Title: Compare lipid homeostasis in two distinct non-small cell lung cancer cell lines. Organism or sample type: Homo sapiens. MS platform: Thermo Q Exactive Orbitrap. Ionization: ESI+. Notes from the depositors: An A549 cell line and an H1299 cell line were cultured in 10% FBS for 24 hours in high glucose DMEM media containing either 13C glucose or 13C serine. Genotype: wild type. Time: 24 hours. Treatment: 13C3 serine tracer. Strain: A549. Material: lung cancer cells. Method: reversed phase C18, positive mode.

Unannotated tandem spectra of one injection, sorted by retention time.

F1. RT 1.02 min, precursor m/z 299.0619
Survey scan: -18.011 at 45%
#Mass,I
53.9719,73
73.0467,159
102.9573,77
121.0091,86
220.9794,86
239.1571,91
267.0153,193
268.9965,115
271.7069,90
283.0482,593
285.0271,1000
299.0618,212

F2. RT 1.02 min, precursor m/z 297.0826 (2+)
#Mass,I
73.0467,36
91.0572,25
225.0426,28
266.9982,36
281.0502,113
283.0297,183
299.0609,1000

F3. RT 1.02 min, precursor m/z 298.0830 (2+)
#Mass,I
73.0467,22
91.0572,22
267.9989,30
282.0507,105
284.0302,187
300.0615,1000

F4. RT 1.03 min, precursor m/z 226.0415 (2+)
#Mass,I
50.9018,16
73.9194,17
82.9447,90
97.4949,17
104.8576,18
104.9920,22
105.9955,26
116.9922,19
153.0313,21
161.7708,20
167.0311,28
226.0445,1000
228.0401,178

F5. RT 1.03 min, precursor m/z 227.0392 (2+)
#Mass,I
62.9817,1000
68.6371,55
71.0855,58
73.0379,55
104.4380,65
104.9923,354
116.9919,148
119.0078,288
120.4273,69
123.7815,65
131.0076,186
143.0079,176
144.9545,68
184.0423,70
209.0389,121
229.0378,135

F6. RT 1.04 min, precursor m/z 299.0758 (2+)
#Mass,I
51.6565,22
55.7501,25
60.9698,23
62.9817,27
65.0442,23
96.9218,31
98.9189,58
104.9922,43
119.6484,28
127.4446,29
135.0026,1000
220.8203,32
268.3575,29
278.9953,34
285.0266,103
301.0255,52
301.0587,432

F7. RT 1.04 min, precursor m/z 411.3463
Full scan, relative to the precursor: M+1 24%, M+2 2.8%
#Mass,I
80.9476,71
82.9447,495
96.9216,410
104.9921,1000
164.9476,82
186.9951,404
214.0057,41
236.8815,21
246.9507,89

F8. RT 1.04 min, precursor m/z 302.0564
#Mass,I
96.9216,79
140.0750,179
160.0339,147
162.0498,1000
183.8242,43
185.9597,513
198.9735,247
242.0016,156
270.9914,52
291.9117,47
294.1205,49

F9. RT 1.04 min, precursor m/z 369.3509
#Mass,I
80.9478,121
112.8955,118
134.0190,94
135.0027,324
169.9854,1000
191.0401,476
227.0496,100
229.8887,62

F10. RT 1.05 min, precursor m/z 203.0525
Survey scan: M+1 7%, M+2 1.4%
#Mass,I
82.9447,7
203.0521,1000

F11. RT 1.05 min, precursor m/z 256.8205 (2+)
#Mass,I
80.9477,1000
82.9447,335
138.9061,56
140.9032,56

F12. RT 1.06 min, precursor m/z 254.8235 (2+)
#Mass,I
80.9477,1000
104.9921,45
114.8928,24
138.9061,78

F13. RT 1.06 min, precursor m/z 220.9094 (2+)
#Mass,I
80.9477,1000
104.9921,76

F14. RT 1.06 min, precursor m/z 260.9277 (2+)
#Mass,I
80.9477,39
82.9447,89
96.9216,1000
120.9659,40

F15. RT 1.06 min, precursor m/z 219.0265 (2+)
#Mass,I
50.6155,167
60.7420,158
62.9817,247
64.0240,170
66.2142,174
68.2185,201
74.7438,182
85.0282,639
93.9813,191
97.7145,182
98.9188,521
125.1333,195
126.2467,188
126.3743,192
136.9400,563
159.0505,309
204.4548,230
219.0266,1000

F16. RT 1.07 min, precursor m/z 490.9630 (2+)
#Mass,I
80.9477,593
82.9447,57
104.9921,1000
138.9061,31
140.9032,24
162.9506,69
186.9950,749
196.8644,24
198.8619,45
244.9533,399
256.8199,36
268.9977,214

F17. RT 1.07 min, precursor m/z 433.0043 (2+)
#Mass,I
80.9477,70
82.9447,27
104.9921,1000
186.9951,604
268.9978,73

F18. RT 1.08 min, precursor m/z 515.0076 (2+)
#Mass,I
80.9477,48
82.9446,23
104.9920,825
186.9950,1000
268.9976,399

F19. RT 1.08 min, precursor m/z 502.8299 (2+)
#Mass,I
80.9477,1000
82.9447,296
96.9218,51
104.9921,713
140.9031,21
162.9505,89
164.9471,32
186.9950,229
191.0403,29
198.8614,46
220.9090,181
222.9062,176
244.9533,365
246.9503,139
256.8204,25
280.8649,34

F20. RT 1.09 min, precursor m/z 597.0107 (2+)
#Mass,I
80.9477,45
82.9447,20
104.9921,731
185.9596,23
186.9951,1000
268.9979,565

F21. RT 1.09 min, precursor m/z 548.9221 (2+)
#Mass,I
80.9477,801
104.9921,1000
138.9378,45
162.9505,122
186.9951,731
191.0398,53
220.9090,59
244.9535,900
268.9979,219

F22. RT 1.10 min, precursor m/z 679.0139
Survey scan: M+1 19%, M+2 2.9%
#Mass,I
80.9477,43
104.9920,489
186.9951,1000
220.9095,21
244.9534,40
268.9977,994
351.0001,26
433.0031,24

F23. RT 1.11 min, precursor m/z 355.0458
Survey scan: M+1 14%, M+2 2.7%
#Mass,I
173.0295,36
191.0400,1000
191.0762,39
213.0218,60
231.0322,35

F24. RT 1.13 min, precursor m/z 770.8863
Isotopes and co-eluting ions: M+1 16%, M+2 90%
#Mass,I
80.9477,247
96.9216,31
98.9188,22
104.9922,332
114.8932,22
128.9532,32
162.9506,47
186.9951,342
191.0408,21
220.9089,84
244.9535,1000
268.9977,350
302.9142,32
326.9568,37
384.9158,63
408.9582,46
442.8737,24

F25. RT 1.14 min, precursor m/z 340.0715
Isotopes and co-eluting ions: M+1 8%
#Mass,I
176.0405,27
176.0655,1000

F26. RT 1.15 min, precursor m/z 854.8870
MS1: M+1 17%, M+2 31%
#Mass,I
80.9476,197
82.9448,75
96.9216,59
104.9922,383
128.9532,103
162.9506,42
186.9953,488
220.9095,45
222.9061,75
244.9535,1000
246.9505,445
260.9280,44
268.9977,623
292.9574,49
384.9142,51
386.9115,117
408.9601,57
468.9138,44

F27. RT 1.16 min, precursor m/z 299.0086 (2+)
#Mass,I
62.9818,36
104.9921,53
134.0186,26
135.0026,1000
301.0587,102

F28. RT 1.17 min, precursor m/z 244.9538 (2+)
#Mass,I
80.9477,1000
104.9921,582

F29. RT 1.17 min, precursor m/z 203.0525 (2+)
#Mass,I
62.9818,20
120.9660,60
203.0522,1000

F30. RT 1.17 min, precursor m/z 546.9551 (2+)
#Mass,I
62.9818,33
78.9555,182
104.9923,52
120.9660,281
135.0026,36
136.9399,1000
144.9849,21
160.9585,21
186.9952,93
191.0396,23
202.9689,427
218.9426,289
219.0821,44
226.9869,52
242.9613,139
268.9984,32
284.9717,204
300.9455,78
